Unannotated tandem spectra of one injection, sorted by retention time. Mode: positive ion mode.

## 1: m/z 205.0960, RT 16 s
MAJOR (25-100%): 112.0274	115.0326	157.0396	158.0572
MINOR (0-25%): 114.0154	115.0802	140.9852	145.9554	157.1031	158.1398	161.9660	169.9347	173.9763	203.0260

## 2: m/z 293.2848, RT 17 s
MAJOR (25-100%): 102.0956	160.1310	161.1341
MINOR (0-25%): 98.0983	100.0731	142.1179	142.9565	200.9714	202.0193	244.9493	273.2157

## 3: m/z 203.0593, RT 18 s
MAJOR (25-100%): 92.8914	112.0259	112.9893	130.9955	147.0198	149.9682	156.0165	157.0182	157.0431	158.0526	161.0127	163.0148	164.0160	171.9742

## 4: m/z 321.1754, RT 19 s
MAJOR (25-100%): 173.0641	199.0324	212.2127	221.0390	228.0246	229.0202	235.1310	237.0847	262.0542	276.1538	281.0092	319.1069	319.1389	319.2242

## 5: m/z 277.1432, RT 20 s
MAJOR (25-100%): 184.0463	187.0573
MINOR (0-25%): 127.1129	167.9637	182.9520	188.0609	206.9900	219.0760	228.9990	230.0722	233.0728	237.0202	275.1692	277.1465

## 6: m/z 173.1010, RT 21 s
MAJOR (25-100%): 110.0079	115.0354	153.9516	156.9634	171.0518

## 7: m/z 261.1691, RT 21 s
MAJOR (25-100%): 88.9377	115.0417	156.9733	183.9816	227.0941	242.1916	245.0613

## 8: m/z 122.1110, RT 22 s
MAJOR (25-100%): 102.0092	103.0186	105.0726	107.0707	113.9581	120.0661
MINOR (0-25%): 112.0249

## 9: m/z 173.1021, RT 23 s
MAJOR (25-100%): 90.9647	109.8474	110.0081	115.0333	115.0547	133.0977	147.1334	158.1124
MINOR (0-25%): 146.1142

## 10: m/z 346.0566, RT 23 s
MAJOR (25-100%): 100.9577	149.0074	203.0019	230.0013	243.0100	243.1093	250.9984	261.0119	284.1838	302.0151	305.0306	328.2047	329.9620	331.2850

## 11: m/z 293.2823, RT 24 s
MAJOR (25-100%): 160.0569	160.1323
MINOR (0-25%): 123.9341	132.0598	140.1065	142.1180	161.0587	161.1391	164.9834	201.0053	203.0246	226.2106	231.9324	252.9485

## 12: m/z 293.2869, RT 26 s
MAJOR (25-100%): 126.8933	134.1142	138.9126	140.1135	158.1098	160.0544	160.1296	161.1365	189.9646	247.9919
MINOR (0-25%): 104.0674	245.8034

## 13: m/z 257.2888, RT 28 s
MAJOR (25-100%): 112.0292	199.0019	202.1892	213.9180	215.9687	235.0276	239.1468	240.1495	255.2291	255.2673

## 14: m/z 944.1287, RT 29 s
MAJOR (25-100%): 465.4196	692.7711	756.5331	781.3114	815.9247	839.8436	843.8734	851.3288	852.8334	857.9076	859.3769	860.1179	878.8633	922.7842

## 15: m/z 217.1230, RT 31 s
MAJOR (25-100%): 95.0830	125.0243	139.0676	174.0343	174.9701	177.0122	185.1525	197.0113	214.1656

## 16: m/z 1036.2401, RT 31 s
MAJOR (25-100%): 526.5063	572.5239	825.1699	943.9912	944.1039	944.9971
MINOR (0-25%): 194.1119	768.3128	841.0669	884.7606	909.6670	945.6820	946.0002	1008.1008

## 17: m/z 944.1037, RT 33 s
MAJOR (25-100%): 167.9975	183.0680	469.1353	666.9658	684.9006	722.3982	773.7262	793.0396	853.8727	857.9592	880.6626
MINOR (0-25%): 684.9735	788.2950	788.3788

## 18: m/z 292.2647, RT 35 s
MAJOR (25-100%): 142.1179	160.1320	161.1365	179.0724	233.1278	236.9500
MINOR (0-25%): 161.0986	162.0749	179.2170	235.0457	268.9959	273.3176

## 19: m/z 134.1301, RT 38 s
MAJOR (25-100%): 112.0228	113.9581	114.1153	115.0930	115.9528	116.0149	116.1071	121.0865

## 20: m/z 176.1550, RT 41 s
MAJOR (25-100%): 116.9707	130.9987	132.0119	140.1066	148.0956	157.9948	158.1149	158.9567	174.1103
MINOR (0-25%): 141.9615

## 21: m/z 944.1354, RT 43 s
MAJOR (25-100%): 569.1195	629.2772	693.8920	702.8942	762.6362	769.8295	770.7849	772.1831	777.3837	784.9971	800.9265	824.1977	833.5811	931.2834

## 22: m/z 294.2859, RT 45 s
MAJOR (25-100%): 142.1204	160.1301	200.9124	210.9916	227.9528	229.9912	234.1104	235.0948	236.0507	261.1760
MINOR (0-25%): 199.9039	202.0110	252.9772	255.9894

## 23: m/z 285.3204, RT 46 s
MAJOR (25-100%): 117.0971	129.0859	141.1211	149.1264	167.1372	168.8988	203.9868	226.8575	235.8702	241.9535	242.9821	244.9556	262.0480	262.9410

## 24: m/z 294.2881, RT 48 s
MAJOR (25-100%): 160.1333	161.0887	161.1367	177.0051	234.0739	235.1467
MINOR (0-25%): 180.0706	250.9716	255.9768	274.0916	276.1841

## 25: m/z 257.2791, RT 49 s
MAJOR (25-100%): 103.0712	121.1041	133.0864	140.9487	149.0076	163.1485	168.1370	198.0992	213.9210	223.0527	239.1493
MINOR (0-25%): 220.1175

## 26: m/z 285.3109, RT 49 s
MAJOR (25-100%): 103.0712	111.0814	131.0193	150.1416	193.9985	199.1676	209.1806	213.1708	225.2214	241.9599	261.1665	265.2630	268.8528	278.8990

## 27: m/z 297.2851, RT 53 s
MAJOR (25-100%): 173.1585	209.0163	239.1483	257.2431	259.9521	275.2555	295.2616
MINOR (0-25%): 131.9730	162.9730	226.8695	237.2259	273.8839

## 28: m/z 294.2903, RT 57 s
MAJOR (25-100%): 140.1089	142.1240	160.1298	175.9900	198.8756	220.9861	235.1740	257.2420	274.2199	277.0321	277.8862	292.2197
MINOR (0-25%): 233.0703

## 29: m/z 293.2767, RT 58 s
MAJOR (25-100%): 142.1275	160.1315	161.1391	170.9193	176.9309	215.9365	273.2143
MINOR (0-25%): 161.0583	209.9494	240.9085	248.8199	256.9867	265.1461	274.2199

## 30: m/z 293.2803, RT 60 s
MAJOR (25-100%): 99.0644	132.0598	140.1041	142.1156	160.1306	161.1391	163.1102	229.9608	255.2321	270.0511	273.2172	293.2784
MINOR (0-25%): 176.0374	273.3045

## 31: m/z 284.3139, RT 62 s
MAJOR (25-100%): 99.9456	117.0910	131.0031	135.1114	158.9539	169.0175	212.9496	239.0341	262.2410	282.0975
MINOR (0-25%): 266.2809

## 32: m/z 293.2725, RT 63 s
MAJOR (25-100%): 98.0943	142.1266	160.1334	161.1339	162.0697	204.9734	247.1714	254.8664	258.0369	263.9936	273.2122	291.2350
MINOR (0-25%): 160.0521	208.9729

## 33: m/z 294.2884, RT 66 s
MAJOR (25-100%): 160.1313	247.9826
MINOR (0-25%): 153.9888	161.1467	161.9155	237.0788	255.2704	274.2154	274.2528	277.2100	281.2263

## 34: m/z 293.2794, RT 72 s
MAJOR (25-100%): 124.1048	140.1019	160.0574	160.1308	228.9964	230.8852	235.1313	241.0259	246.9279	273.2190	273.2422	291.2138
MINOR (0-25%): 161.0533	255.1115

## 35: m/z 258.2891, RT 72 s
MAJOR (25-100%): 125.0264	144.9620	150.1025	167.9176	185.9926	211.1332	221.0186	239.0068	239.1498	241.1464	256.7508
MINOR (0-25%): 125.0821	245.0243

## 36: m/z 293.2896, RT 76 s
MAJOR (25-100%): 102.1158	160.1322
MINOR (0-25%): 112.9852	158.1324	161.0583	161.1340	180.8858	193.1288	195.9429	221.1133	233.0703	254.9590	272.8805	273.2250

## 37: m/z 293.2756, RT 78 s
MAJOR (25-100%): 158.1125	160.0600	160.1331	161.1266	179.0679	225.9864	227.9589	233.0157	233.1281	237.0024	239.1515	250.9684	273.2138	274.9662

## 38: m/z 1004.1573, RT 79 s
MAJOR (25-100%): 175.0411	372.8967	729.1691	806.5227	832.7717	943.9843	944.9965	945.9507
MINOR (0-25%): 667.7734	766.7964	770.8902	926.2872	944.0974	945.2043

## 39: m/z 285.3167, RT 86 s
MAJOR (25-100%): 121.0954	126.1057	131.0034	181.1537	193.9982	203.9132	225.2214	226.9872	259.0261	266.2231	269.1857	269.2510	283.1821
MINOR (0-25%): 265.2436

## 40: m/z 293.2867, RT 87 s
MAJOR (25-100%): 140.1041	142.1156	143.1255	160.1379	161.1315	210.9308	222.9158	234.0250	247.0591	250.8957	263.1346	273.2121	274.2198	291.1118

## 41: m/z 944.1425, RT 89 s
MAJOR (25-100%): 353.7713	544.4204	569.8221	617.4487	682.8661	698.8064	809.3217	810.6298	817.1294

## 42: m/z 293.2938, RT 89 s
MAJOR (25-100%): 140.0994	142.1167	160.1286	161.1404	174.9435	179.1372	202.8914	229.9881	250.9714	259.2468	273.2198	274.2258	279.2344	291.2578

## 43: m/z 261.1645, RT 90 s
MAJOR (25-100%): 105.9617	165.9944	199.0888	202.9650	206.9130	232.0475	243.1682	244.9556	259.1058

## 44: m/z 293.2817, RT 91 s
MAJOR (25-100%): 160.1303
MINOR (0-25%): 107.0892	140.1018	158.1145	160.1555	161.0558	161.1366	206.0067	206.0410	247.0873	255.2576	271.0593	274.2231	291.2055

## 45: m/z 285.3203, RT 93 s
MAJOR (25-100%): 135.1650	139.1451	151.1430	164.9811	177.1615	193.9900	194.9945	212.0133	213.0083	221.0307	238.0544	244.2278	267.9500	270.2740

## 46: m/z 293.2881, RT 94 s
MAJOR (25-100%): 102.0898	140.1055	159.1301	160.0627	160.1333	161.0521	182.9553	190.9810	192.8886	206.0328	208.9793	212.8631	249.9075	273.2065

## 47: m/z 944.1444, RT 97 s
MAJOR (25-100%): 461.1870	542.5500	596.1323	627.8691	713.7380	716.9311	724.0398	743.4371	807.0068	824.3617	824.6646	845.1838	854.7786	941.9503

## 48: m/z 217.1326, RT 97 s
MAJOR (25-100%): 132.0002	174.9906	175.9315	176.9782	194.9328	212.7956

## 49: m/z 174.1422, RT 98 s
MAJOR (25-100%): 109.1040	120.1182	128.1064	128.9500	146.9908	153.0073	157.9970
MINOR (0-25%): 107.1054

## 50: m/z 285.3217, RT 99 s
MAJOR (25-100%): 101.0546	107.9658	113.1055	140.0049	164.9804	166.9748	219.2026	225.2117	226.8660	227.2018	241.0439	247.2306	266.2125	267.2459

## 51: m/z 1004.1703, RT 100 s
MAJOR (25-100%): 729.8720	943.9940	944.9973	963.4711
MINOR (0-25%): 542.9261	618.8581	620.1507	645.8458	688.8060	709.4395	723.7621	793.2913	833.4304	944.0731

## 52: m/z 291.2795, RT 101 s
MAJOR (25-100%): 103.0488	140.1017	160.1302	161.0613	179.0678	217.0693	271.2622	273.2169
MINOR (0-25%): 142.1203	176.9969	235.0578	268.9861	272.9624	289.1222

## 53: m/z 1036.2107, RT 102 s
MAJOR (25-100%): 116.0407	158.9567	456.9419	514.7699	572.5330	769.8573	937.3779	943.9904	948.0569	959.3140	977.0705
MINOR (0-25%): 944.9962	1019.8597	1022.9184

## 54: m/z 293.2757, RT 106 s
MAJOR (25-100%): 142.0162	160.1327	274.2103
MINOR (0-25%): 140.1114	160.0600	161.0534	256.0023	273.2148

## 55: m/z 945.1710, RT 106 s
MAJOR (25-100%): 625.4054	689.7529	742.5769	759.7330	787.8995	792.0603	829.1528	854.2344	855.3804	860.2407	887.2836
MINOR (0-25%): 854.6357	861.2798	894.6066

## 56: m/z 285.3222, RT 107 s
MAJOR (25-100%): 129.1266	137.0567	186.9408	191.1759	192.9767	228.9000	241.0444	244.2306	247.2359	247.9481	260.9878	265.2109	265.2460	269.9499

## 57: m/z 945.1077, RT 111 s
MAJOR (25-100%): 396.9648	471.8893	538.8222	588.7722	595.7402	623.8893	635.0255	656.8560	695.4077	709.2602	781.8340	848.7064	852.8329	870.6243

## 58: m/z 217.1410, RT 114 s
MAJOR (25-100%): 123.0386	124.9997	154.0826	155.0350	156.9984	174.9857	176.9283	193.0071	196.9329	197.1563	198.9485	215.0923	215.1419	217.1428

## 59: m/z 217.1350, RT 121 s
MAJOR (25-100%): 107.0790	109.1001	119.0046	130.9965	155.0624	170.9740	175.0253	176.9946	185.0117	194.9444	198.9009	200.0700	215.0837	215.1246

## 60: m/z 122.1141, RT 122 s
MAJOR (25-100%): 102.0334	122.1179
MINOR (0-25%): 120.0575

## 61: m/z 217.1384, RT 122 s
MAJOR (25-100%): 130.9966	147.9989	176.9550	178.9484	197.1315	199.0414	199.9716	204.9232	215.0979
MINOR (0-25%): 217.1372

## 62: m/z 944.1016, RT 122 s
MAJOR (25-100%): 681.0069	703.6548	728.6592	751.8670	756.2600	766.8300	769.8635	775.7101	813.8973	817.6368	856.9468	921.5219
MINOR (0-25%): 326.8603	594.7941

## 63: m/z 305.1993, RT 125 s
MAJOR (25-100%): 113.0550	133.0862	172.0971	223.0466	225.9594	231.0303	258.0756	267.0124	269.1006	285.1843	285.2731	290.1790	303.2020	305.2000

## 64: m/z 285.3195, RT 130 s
MAJOR (25-100%): 125.0910	149.0051	177.1057	180.9956	200.2107	213.1794	225.0362	225.1168	244.8779	247.2438	260.0582	273.9730	283.1496	283.1766

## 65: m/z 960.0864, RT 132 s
MAJOR (25-100%): 167.0653	380.8384	607.7914	704.4938	758.4059	781.7897	787.2681	797.8159	817.9094	822.5081	829.4045	839.6936	842.4404	900.4838

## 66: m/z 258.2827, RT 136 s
MAJOR (25-100%): 101.0590	113.0869	131.0057	131.9731	187.9299	211.9785	215.2063	238.2232	256.2634
MINOR (0-25%): 242.8304

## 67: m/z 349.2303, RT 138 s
MAJOR (25-100%): 129.0477	151.0965	157.9300	184.9496	188.0583	245.9693	262.2128	277.0249	278.0393	302.9808	308.9847	311.8629	314.2534	334.2220

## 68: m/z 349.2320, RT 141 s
MAJOR (25-100%): 134.9962	239.2410	268.9770	284.9865	291.1123	304.9651	314.9910	347.1527	349.2314

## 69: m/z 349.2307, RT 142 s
MAJOR (25-100%): 176.0271	184.8602	188.1291	208.8354	218.1764	256.0278	266.9996	280.0267	290.1488	291.0850	292.9483	314.2144
MINOR (0-25%): 307.2661

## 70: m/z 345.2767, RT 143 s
MAJOR (25-100%): 327.2001
MINOR (0-25%): 112.9832	173.0775	178.1162	194.9444	282.2620	300.9095	319.1112	323.2262	328.3079	329.2026	329.9612	343.1418	343.2155

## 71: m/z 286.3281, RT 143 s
MAJOR (25-100%): 143.1019	193.9982	216.1970	225.9686	244.9528	262.9994	269.1923	271.0235	275.1039	284.2646

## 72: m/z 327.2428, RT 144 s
MAJOR (25-100%): 133.0814	213.8976	226.8697	247.8575	267.1426	268.2918	275.2160	285.2762	286.2843	303.2903
MINOR (0-25%): 132.9142	229.9942	307.0236

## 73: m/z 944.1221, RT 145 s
MAJOR (25-100%): 680.5598	733.8777	738.6884	763.7852	833.4778	848.4165	850.8466	863.7393	879.9841	883.9255	884.4521	888.2137	902.8495	941.1891

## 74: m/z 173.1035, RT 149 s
MAJOR (25-100%): 115.9679	125.9895	129.1131	130.0072	131.9296	132.0035	138.1118	146.0446	156.0675	156.9587	158.1200	158.9568	161.0029	170.9844

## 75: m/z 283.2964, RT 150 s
MAJOR (25-100%): 111.0436	148.0497	181.1617	195.1667	211.9118	221.1489	239.1915	242.9420	258.0822	265.2662	268.2723	281.1298	281.2099	281.3000

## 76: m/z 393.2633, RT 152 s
MAJOR (25-100%): 149.0196	151.1208	157.0134	241.8824	267.2108	300.0160	301.9561	311.0302	329.1699	334.1524	336.8494	379.3060	383.0275	393.2638

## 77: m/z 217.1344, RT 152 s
MAJOR (25-100%): 115.9357	131.0033	174.9831	176.9998	193.0072	208.1284	215.0953	215.1186

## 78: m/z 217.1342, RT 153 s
MAJOR (25-100%): 134.9614	152.9929	156.0724	158.9618	166.9239	170.9714	177.0131	185.0174	189.1073	191.0248	194.9416	195.9653	215.0632	215.1129

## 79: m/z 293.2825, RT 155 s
MAJOR (25-100%): 160.1323
MINOR (0-25%): 115.0270	127.9536	129.8308	130.9897	140.0995	159.1224	161.0395	161.1335	179.0681	198.0347	238.0021	250.9779	273.2110

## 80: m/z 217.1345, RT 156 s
MAJOR (25-100%): 112.9536	126.9629	133.9232	137.1361	159.9694	174.9846	193.9538	194.9444	201.9969	204.1604
MINOR (0-25%): 176.9364

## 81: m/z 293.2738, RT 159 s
MAJOR (25-100%): 109.9915	112.1051	133.0842	134.1168	160.1331	176.9683	179.0656	189.0446	236.9996	248.9585	267.1364	273.2124	291.1870	291.2309

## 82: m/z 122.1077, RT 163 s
MAJOR (25-100%): 98.9715	102.0295	120.0183

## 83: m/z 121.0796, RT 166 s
MAJOR (25-100%): 95.0442	103.0494	107.0678	108.0738	113.9604
MINOR (0-25%): 92.0555	102.0093	102.0415	103.9518	119.0437

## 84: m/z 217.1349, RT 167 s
MAJOR (25-100%): 113.9582	157.9875	184.9820	194.9722	215.0488	215.2034	217.1343

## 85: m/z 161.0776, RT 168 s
MAJOR (25-100%): 119.9594	129.0363	135.1025	139.9865	141.9597

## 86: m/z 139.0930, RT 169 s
MAJOR (25-100%): 95.0485	103.0508	121.0631
MINOR (0-25%): 88.8797	100.9849	107.0192	119.0350	121.0340	132.9876	137.1072

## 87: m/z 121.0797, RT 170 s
MAJOR (25-100%): 91.0464	93.0667	102.0375	103.0533	107.0706
MINOR (0-25%): 103.0247	105.0665	113.9540	119.0849

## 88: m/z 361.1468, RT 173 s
MAJOR (25-100%): 156.9088	177.0210	178.0258	215.0574	223.0248	224.0403	241.0387	255.0257	259.0548	323.2261	330.8978	342.2907
MINOR (0-25%): 217.7973	301.0854

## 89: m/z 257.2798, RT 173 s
MAJOR (25-100%): 94.0420	116.0300	122.0673	130.9988	132.9945	139.0675	167.0602	178.9828	189.9784	226.1539	238.9979	239.1453	240.0046	255.1306

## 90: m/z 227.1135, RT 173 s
MAJOR (25-100%): 167.0522	176.0572	177.0636
MINOR (0-25%): 91.0540	94.0749	110.9787	151.0077	158.0411	158.0580	159.9821	168.0601	170.1997	187.9818	207.0594

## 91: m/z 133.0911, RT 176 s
MAJOR (25-100%): 113.9583	129.9466

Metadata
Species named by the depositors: Homo sapiens
Instrument: maXis
Study: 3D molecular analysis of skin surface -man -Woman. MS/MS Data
